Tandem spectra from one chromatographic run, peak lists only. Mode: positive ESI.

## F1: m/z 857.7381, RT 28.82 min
1. 97.101 (29)
2. 111.117 (26)
3. 151.075 (120)
4. 165.091 (999)
5. 175.075 (272)
6. 177.091 (137)
7. 179.107 (435)
8. 189.091 (80)
9. 191.107 (59)
10. 203.107 (36)
11. 205.123 (72)
12. 217.123 (46)
13. 219.138 (75)
14. 245.154 (36)
15. 325.144 (28)
16. 367.192 (21)
17. 415.356 (34)
18. 429.372 (22)
19. 441.373 (548)
20. 443.388 (163)
21. 551.505 (53)
22. 573.487 (52)
23. 579.534 (93)
24. 591.441 (115)
25. 601.517 (82)

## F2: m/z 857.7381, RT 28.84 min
1. 179.100 (29)
2. 189.068 (31)
3. 245.214 (31)
4. 415.445 (40)
5. 417.460 (29)
6. 429.386 (30)
7. 441.410 (999)
8. 443.441 (197)
9. 573.551 (123)
10. 577.455 (24)
11. 579.523 (47)
12. 591.475 (776)
13. 593.513 (84)
14. 600.558 (25)
15. 601.573 (215)

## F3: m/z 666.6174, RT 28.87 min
1. 283.299 (43)
2. 298.342 (32)
3. 333.290 (34)
4. 369.309 (999)
5. 410.272 (30)
6. 461.187 (45)
7. 479.150 (33)
8. 503.022 (44)
9. 511.303 (32)
10. 517.230 (31)
11. 524.506 (50)
12. 527.161 (44)
13. 541.044 (47)
14. 542.586 (47)
15. 548.587 (43)
16. 551.272 (50)
17. 553.455 (50)
18. 554.350 (72)
19. 555.249 (30)
20. 564.474 (30)
21. 581.132 (105)
22. 582.250 (88)
23. 584.088 (106)
24. 585.254 (108)
25. 598.905 (47)
26. 605.491 (37)
27. 606.726 (49)
28. 607.837 (70)
29. 608.467 (159)
30. 609.420 (137)
31. 610.478 (270)
32. 623.326 (33)
33. 631.515 (255)
34. 648.483 (346)
35. 649.569 (471)
36. 666.626 (663)

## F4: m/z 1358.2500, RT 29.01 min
1. 949.888 (68)
2. 1044.779 (72)
3. 1111.163 (64)
4. 1115.547 (61)
5. 1174.130 (75)
6. 1193.895 (83)
7. 1218.262 (161)
8. 1226.172 (219)
9. 1227.186 (61)
10. 1239.990 (56)
11. 1242.122 (57)
12. 1255.002 (78)
13. 1260.382 (61)
14. 1264.725 (59)
15. 1271.267 (74)
16. 1273.744 (80)
17. 1275.978 (164)
18. 1276.903 (56)
19. 1280.415 (87)
20. 1283.138 (73)
21. 1289.994 (86)
22. 1297.900 (139)
23. 1298.710 (335)
24. 1300.149 (71)
25. 1300.968 (79)
26. 1305.113 (88)
27. 1311.575 (69)
28. 1314.656 (330)
29. 1326.838 (120)
30. 1328.020 (64)
31. 1329.396 (75)
32. 1338.799 (171)
33. 1339.985 (778)
34. 1341.092 (999)
35. 1341.767 (65)
36. 1349.477 (105)

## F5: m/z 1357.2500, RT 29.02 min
1. 642.526 (49)
2. 877.884 (55)
3. 894.690 (35)
4. 904.383 (29)
5. 910.638 (63)
6. 950.006 (48)
7. 968.691 (50)
8. 995.058 (66)
9. 1104.860 (31)
10. 1111.758 (66)
11. 1129.695 (77)
12. 1143.691 (35)
13. 1169.117 (32)
14. 1224.935 (103)
15. 1226.044 (149)
16. 1233.742 (73)
17. 1242.325 (45)
18. 1269.263 (91)
19. 1271.646 (54)
20. 1272.297 (84)
21. 1274.792 (32)
22. 1297.347 (82)
23. 1299.125 (176)
24. 1301.754 (48)
25. 1305.020 (59)
26. 1321.948 (73)
27. 1339.043 (837)
28. 1340.067 (999)
29. 1341.003 (115)

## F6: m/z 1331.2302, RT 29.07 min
1. 673.564 (556)
2. 679.577 (518)
3. 680.742 (794)
4. 997.990 (591)
5. 1087.146 (427)
6. 1093.878 (272)
7. 1253.233 (118)
8. 1256.966 (999)
9. 1271.950 (250)

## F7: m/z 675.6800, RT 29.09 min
1. 138.089 (72)
2. 144.014 (70)
3. 162.138 (80)
4. 207.037 (74)
5. 305.245 (688)
6. 306.249 (999)
7. 307.252 (290)
8. 307.745 (86)
9. 370.355 (161)
10. 371.356 (149)
11. 390.726 (95)
12. 422.874 (73)
13. 461.780 (99)
14. 523.910 (74)

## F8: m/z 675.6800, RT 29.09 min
1. 305.174 (802)
2. 306.198 (999)
3. 307.202 (318)
4. 369.316 (241)
5. 370.428 (21)
6. 371.355 (70)

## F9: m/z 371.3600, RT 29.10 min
1. 135.111 (342)
2. 136.067 (282)
3. 147.131 (295)
4. 148.102 (356)
5. 149.088 (410)
6. 150.104 (272)
7. 161.120 (336)
8. 162.106 (534)
9. 163.146 (280)
10. 175.152 (322)
11. 176.139 (422)
12. 190.157 (377)
13. 203.168 (320)
14. 204.176 (520)
15. 205.187 (262)
16. 215.149 (260)
17. 216.190 (506)
18. 217.219 (309)
19. 218.189 (255)
20. 220.215 (370)
21. 230.193 (388)
22. 234.230 (469)
23. 235.217 (266)
24. 243.237 (483)
25. 244.200 (999)
26. 245.195 (617)
27. 248.239 (263)
28. 258.202 (640)
29. 259.244 (561)
30. 260.227 (686)
31. 261.301 (467)
32. 274.243 (584)
33. 275.273 (254)
34. 287.262 (248)
35. 288.254 (670)
36. 289.251 (415)

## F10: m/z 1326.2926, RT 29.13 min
1. 673.897 (837)
2. 674.605 (621)
3. 676.025 (321)
4. 692.346 (423)
5. 895.824 (153)
6. 913.758 (531)
7. 1071.949 (292)
8. 1188.707 (999)
9. 1274.859 (224)
10. 1309.902 (748)

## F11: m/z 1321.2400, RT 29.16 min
1. 716.541 (353)
2. 1081.295 (149)
3. 1124.811 (337)
4. 1261.122 (192)
5. 1262.611 (999)
6. 1265.136 (601)
7. 1273.835 (404)
8. 1275.395 (364)
9. 1302.931 (854)
10. 1311.806 (263)

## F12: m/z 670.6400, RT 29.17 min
1. 267.271 (23)
2. 303.242 (999)
3. 355.272 (26)
4. 369.303 (87)
5. 370.403 (198)
6. 371.407 (225)
7. 397.404 (29)
8. 413.306 (30)
9. 517.421 (28)
10. 523.501 (32)
11. 563.301 (40)
12. 611.489 (24)
13. 612.892 (60)
14. 613.559 (52)
15. 627.722 (28)
16. 635.061 (28)
17. 652.840 (54)
18. 653.594 (57)
19. 661.650 (37)

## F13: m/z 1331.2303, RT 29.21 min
1. 373.135 (237)
2. 673.534 (746)
3. 674.609 (161)
4. 680.471 (999)
5. 686.812 (334)
6. 803.808 (208)
7. 902.714 (234)
8. 932.901 (93)
9. 939.025 (242)
10. 1074.565 (100)
11. 1141.384 (279)
12. 1214.781 (311)
13. 1232.496 (79)
14. 1272.958 (454)
15. 1280.384 (80)
16. 1283.065 (453)
17. 1286.018 (117)
18. 1311.979 (651)
19. 1312.982 (194)
20. 1313.922 (458)

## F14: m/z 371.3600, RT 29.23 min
1. 135.074 (425)
2. 136.062 (526)
3. 147.100 (385)
4. 148.101 (423)
5. 149.040 (353)
6. 150.149 (360)
7. 161.150 (423)
8. 162.183 (728)
9. 163.104 (392)
10. 176.130 (476)
11. 177.148 (284)
12. 189.154 (291)
13. 190.158 (466)
14. 191.140 (318)
15. 203.133 (354)
16. 204.154 (530)
17. 205.148 (363)
18. 216.171 (410)
19. 217.166 (397)
20. 220.241 (364)
21. 230.176 (418)
22. 233.188 (296)
23. 234.196 (660)
24. 235.171 (437)
25. 243.204 (276)
26. 244.203 (999)
27. 245.174 (822)
28. 247.236 (270)
29. 258.185 (674)
30. 259.219 (602)
31. 260.230 (577)
32. 261.219 (542)
33. 274.278 (443)
34. 275.264 (328)
35. 288.238 (498)
36. 289.245 (672)

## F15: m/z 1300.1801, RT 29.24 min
1. 613.312 (203)
2. 648.532 (536)
3. 673.748 (346)
4. 674.894 (966)
5. 675.669 (700)
6. 933.719 (157)
7. 1012.269 (958)
8. 1068.635 (558)
9. 1130.084 (883)
10. 1151.950 (278)
11. 1166.948 (469)
12. 1182.819 (108)
13. 1210.787 (999)
14. 1214.821 (480)
15. 1240.176 (568)
16. 1253.828 (574)
17. 1281.125 (560)
18. 1282.231 (314)
19. 1284.008 (340)
20. 1292.068 (618)

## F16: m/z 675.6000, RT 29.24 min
1. 109.102 (9)
2. 135.118 (8)
3. 147.117 (20)
4. 148.119 (9)
5. 150.135 (10)
6. 161.133 (17)
7. 162.136 (15)
8. 288.284 (8)
9. 305.245 (367)
10. 306.248 (380)
11. 307.252 (130)
12. 369.351 (41)
13. 370.356 (83)
14. 371.358 (36)
15. 407.146 (9)
16. 571.948 (8)
17. 675.596 (999)

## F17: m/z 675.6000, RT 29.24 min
1. 305.192 (835)
2. 306.187 (999)
3. 307.159 (324)
4. 369.344 (20)
5. 370.296 (56)
6. 371.308 (44)

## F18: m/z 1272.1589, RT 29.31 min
1. 495.508 (28)
2. 647.555 (999)
3. 768.631 (67)
4. 865.756 (29)
5. 938.035 (43)
6. 950.564 (36)
7. 993.848 (35)
8. 1071.926 (20)
9. 1122.096 (50)
10. 1130.039 (23)
11. 1156.180 (37)
12. 1187.038 (75)
13. 1189.825 (46)
14. 1194.902 (28)
15. 1195.678 (20)
16. 1204.014 (33)
17. 1209.195 (52)
18. 1210.003 (35)
19. 1212.457 (62)
20. 1213.838 (26)
21. 1214.713 (49)
22. 1218.896 (34)
23. 1225.032 (27)
24. 1226.242 (65)
25. 1236.663 (65)
26. 1245.151 (33)
27. 1254.266 (117)
28. 1255.088 (124)

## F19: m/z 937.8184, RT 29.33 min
1. 569.561 (6)
2. 575.592 (6)
3. 597.479 (71)
4. 598.501 (14)
5. 599.521 (9)
6. 603.509 (10)
7. 625.540 (145)
8. 626.520 (31)
9. 627.538 (27)
10. 628.655 (6)
11. 631.652 (6)
12. 633.589 (21)
13. 634.674 (6)
14. 635.630 (9)
15. 653.571 (63)
16. 654.567 (18)
17. 655.568 (189)
18. 656.568 (39)
19. 657.604 (67)
20. 658.659 (13)
21. 659.681 (7)
22. 681.588 (85)
23. 682.604 (22)
24. 683.629 (15)
25. 709.639 (5)
26. 937.811 (999)

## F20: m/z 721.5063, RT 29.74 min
1. 351.345 (267)
2. 353.310 (529)
3. 397.361 (242)
4. 436.503 (150)
5. 443.056 (201)
6. 455.715 (128)
7. 469.377 (214)
8. 496.182 (134)
9. 535.236 (132)
10. 536.435 (186)
11. 557.191 (223)
12. 575.589 (344)
13. 591.407 (228)
14. 595.284 (263)
15. 597.530 (504)
16. 604.433 (181)
17. 616.324 (140)
18. 617.341 (128)
19. 633.642 (167)
20. 635.609 (634)
21. 636.632 (536)
22. 639.242 (843)
23. 640.140 (400)
24. 653.219 (261)
25. 654.146 (306)
26. 658.538 (157)
27. 661.339 (789)
28. 662.685 (386)
29. 663.641 (592)
30. 664.516 (238)
31. 675.967 (147)
32. 677.164 (172)
33. 685.625 (190)
34. 702.821 (363)
35. 703.666 (999)
36. 704.588 (349)

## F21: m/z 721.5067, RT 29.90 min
1. 352.172 (219)
2. 353.304 (210)
3. 401.203 (232)
4. 443.286 (167)
5. 469.218 (201)
6. 487.107 (196)
7. 557.032 (170)
8. 563.300 (180)
9. 571.201 (233)
10. 579.107 (159)
11. 595.392 (251)
12. 597.445 (852)
13. 620.390 (179)
14. 629.147 (230)
15. 634.998 (276)
16. 636.158 (590)
17. 637.331 (628)
18. 639.097 (663)
19. 640.103 (837)
20. 644.030 (170)
21. 645.551 (197)
22. 647.466 (197)
23. 653.227 (430)
24. 654.192 (169)
25. 660.889 (456)
26. 661.553 (776)
27. 662.355 (249)
28. 663.414 (987)
29. 664.501 (234)
30. 675.291 (158)
31. 678.543 (161)
32. 685.691 (165)
33. 693.214 (174)
34. 702.441 (201)
35. 703.633 (999)
36. 704.526 (343)

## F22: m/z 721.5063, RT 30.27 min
1. 397.335 (410)
2. 431.203 (112)
3. 457.216 (145)
4. 489.659 (104)
5. 503.108 (176)
6. 534.022 (189)
7. 558.118 (168)
8. 571.255 (159)
9. 572.100 (212)
10. 579.133 (155)
11. 582.195 (143)
12. 585.359 (105)
13. 593.894 (160)
14. 595.420 (196)
15. 597.562 (209)
16. 603.221 (131)
17. 615.336 (164)
18. 616.208 (184)
19. 622.250 (106)
20. 634.707 (111)
21. 636.354 (714)
22. 639.185 (851)
23. 640.041 (265)
24. 647.552 (183)
25. 653.403 (159)
26. 654.107 (128)
27. 658.342 (102)
28. 661.667 (624)
29. 663.428 (947)
30. 664.422 (111)
31. 685.667 (131)
32. 694.558 (118)
33. 702.752 (649)
34. 703.612 (999)
35. 704.477 (181)
36. 705.443 (152)

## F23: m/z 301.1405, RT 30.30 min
1. 111.074 (103)
2. 125.165 (76)
3. 134.051 (78)
4. 139.166 (118)
5. 144.999 (75)
6. 163.139 (109)
7. 175.157 (134)
8. 176.166 (88)
9. 189.046 (212)
10. 196.187 (220)
11. 214.197 (101)
12. 215.135 (150)
13. 216.014 (64)
14. 217.189 (89)
15. 219.082 (337)
16. 240.254 (989)
17. 241.175 (457)
18. 243.052 (116)
19. 245.229 (385)
20. 257.217 (267)
21. 259.096 (249)
22. 283.217 (999)

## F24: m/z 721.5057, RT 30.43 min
1. 321.343 (46)
2. 387.224 (71)
3. 397.277 (78)
4. 403.297 (37)
5. 433.318 (49)
6. 444.770 (42)
7. 463.875 (41)
8. 571.154 (73)
9. 571.994 (59)
10. 573.787 (94)
11. 581.366 (49)
12. 582.343 (79)
13. 595.477 (101)
14. 617.479 (54)
15. 623.578 (39)
16. 624.756 (58)
17. 635.608 (42)
18. 636.251 (241)
19. 637.306 (92)
20. 639.181 (223)
21. 640.213 (90)
22. 645.591 (99)
23. 653.328 (107)
24. 654.355 (35)
25. 661.459 (220)
26. 662.299 (86)
27. 663.485 (197)
28. 664.319 (52)
29. 676.904 (38)
30. 677.765 (35)
31. 685.193 (36)
32. 686.255 (42)
33. 702.896 (125)
34. 703.632 (156)
35. 704.645 (43)
36. 721.505 (999)

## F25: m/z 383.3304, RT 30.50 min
1. 105.080 (31)
2. 135.125 (28)
3. 145.175 (29)
4. 157.125 (61)
5. 163.163 (41)
6. 175.220 (33)
7. 181.083 (41)
8. 187.105 (33)
9. 191.209 (54)
10. 213.187 (35)
11. 215.225 (38)
12. 219.098 (61)
13. 225.096 (49)
14. 237.133 (30)
15. 239.268 (65)
16. 243.195 (36)
17. 245.222 (51)
18. 247.192 (139)
19. 251.166 (30)
20. 253.258 (50)
21. 267.193 (34)
22. 271.225 (27)
23. 281.227 (35)
24. 285.275 (53)
25. 295.219 (41)
26. 297.198 (39)
27. 299.062 (40)
28. 301.172 (999)
29. 309.234 (51)
30. 315.101 (34)
31. 323.214 (154)
32. 325.159 (107)
33. 326.181 (34)
34. 327.179 (111)
35. 365.281 (659)
36. 366.231 (50)

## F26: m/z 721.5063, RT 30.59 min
1. 211.175 (157)
2. 381.317 (139)
3. 397.263 (463)
4. 398.277 (148)
5. 437.054 (177)
6. 445.221 (208)
7. 477.441 (198)
8. 568.805 (141)
9. 571.015 (344)
10. 581.022 (282)
11. 584.353 (179)
12. 595.459 (171)
13. 597.526 (375)
14. 605.309 (222)
15. 615.081 (231)
16. 633.582 (257)
17. 635.283 (263)
18. 636.267 (436)
19. 637.231 (197)
20. 639.151 (869)
21. 640.196 (315)
22. 653.398 (478)
23. 654.096 (284)
24. 659.784 (169)
25. 660.708 (242)
26. 661.454 (433)
27. 662.325 (443)
28. 663.513 (499)
29. 674.736 (197)
30. 675.525 (201)
31. 677.787 (352)
32. 697.975 (185)
33. 702.650 (290)
34. 703.640 (999)
35. 704.620 (484)
36. 712.477 (165)

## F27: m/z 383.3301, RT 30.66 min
1. 95.074 (34)
2. 105.059 (30)
3. 109.061 (38)
4. 121.124 (28)
5. 147.088 (31)
6. 149.096 (39)
7. 157.105 (91)
8. 163.114 (134)
9. 175.217 (50)
10. 189.174 (24)
11. 191.225 (29)
12. 237.225 (27)
13. 239.262 (31)
14. 243.276 (37)
15. 245.271 (60)
16. 247.188 (111)
17. 251.229 (27)
18. 253.159 (36)
19. 257.248 (51)
20. 269.242 (36)
21. 271.313 (59)
22. 279.170 (26)
23. 295.248 (60)
24. 299.018 (51)
25. 301.246 (999)
26. 309.249 (124)
27. 315.181 (46)
28. 323.158 (159)
29. 325.144 (137)
30. 327.134 (84)
31. 339.272 (28)
32. 341.282 (37)
33. 347.260 (25)
34. 355.350 (38)
35. 365.374 (626)
36. 366.299 (69)

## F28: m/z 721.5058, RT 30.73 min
1. 352.329 (121)
2. 397.283 (219)
3. 437.283 (176)
4. 461.216 (188)
5. 483.091 (162)
6. 493.216 (123)
7. 509.572 (134)
8. 516.879 (184)
9. 518.035 (129)
10. 539.324 (120)
11. 571.331 (149)
12. 595.493 (206)
13. 597.526 (367)
14. 603.586 (195)
15. 605.177 (149)
16. 615.377 (287)
17. 617.936 (121)
18. 623.882 (140)
19. 633.472 (139)
20. 635.058 (149)
21. 636.452 (824)
22. 639.301 (999)
23. 640.132 (401)
24. 647.483 (131)
25. 653.166 (671)
26. 654.069 (330)
27. 661.233 (803)
28. 661.941 (157)
29. 662.801 (332)
30. 663.571 (534)
31. 669.709 (142)
32. 675.793 (131)
33. 685.614 (152)
34. 702.741 (229)
35. 703.591 (775)
36. 704.587 (557)

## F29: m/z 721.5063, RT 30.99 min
1. 397.300 (160)
2. 437.271 (128)
3. 465.345 (124)
4. 467.381 (97)
5. 490.348 (111)
6. 517.433 (103)
7. 539.387 (145)
8. 554.702 (148)
9. 557.171 (353)
10. 570.998 (245)
11. 581.365 (127)
12. 582.138 (98)
13. 595.500 (238)
14. 597.551 (747)
15. 598.616 (195)
16. 604.187 (165)
17. 605.606 (100)
18. 617.242 (142)
19. 619.304 (130)
20. 636.360 (999)
21. 637.269 (213)
22. 639.197 (310)
23. 640.185 (256)
24. 644.707 (101)
25. 653.124 (317)
26. 661.515 (663)
27. 663.449 (748)
28. 664.329 (125)
29. 667.540 (114)
30. 676.918 (154)
31. 677.702 (111)
32. 699.957 (87)
33. 702.752 (334)
34. 703.537 (312)
35. 704.750 (259)
36. 712.562 (117)

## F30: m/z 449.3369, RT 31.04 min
1. 165.128 (69)
2. 179.066 (75)
3. 278.903 (104)
4. 285.012 (469)
5. 285.986 (58)
6. 299.033 (201)
7. 308.985 (85)
8. 321.124 (114)
9. 333.100 (230)
10. 343.178 (76)
11. 347.257 (87)
12. 349.269 (173)
13. 361.332 (133)
14. 362.203 (106)
15. 362.977 (126)
16. 363.977 (106)
17. 365.139 (74)
18. 366.975 (516)
19. 367.956 (85)
20. 375.215 (111)
21. 377.316 (79)
22. 378.269 (64)
23. 379.393 (65)
24. 380.910 (501)
25. 389.144 (459)
26. 390.175 (207)
27. 391.134 (366)
28. 392.105 (168)
29. 404.292 (112)
30. 405.029 (136)
31. 413.217 (68)
32. 422.314 (65)
33. 430.242 (85)
34. 431.305 (999)
35. 432.432 (396)
36. 449.341 (799)

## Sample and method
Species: Homo sapiens
Acquired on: LTQ Velos ETD
Clinical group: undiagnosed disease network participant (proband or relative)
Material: blood plasma
Method: LC-MS/MS lipidomics, positive mode
Study: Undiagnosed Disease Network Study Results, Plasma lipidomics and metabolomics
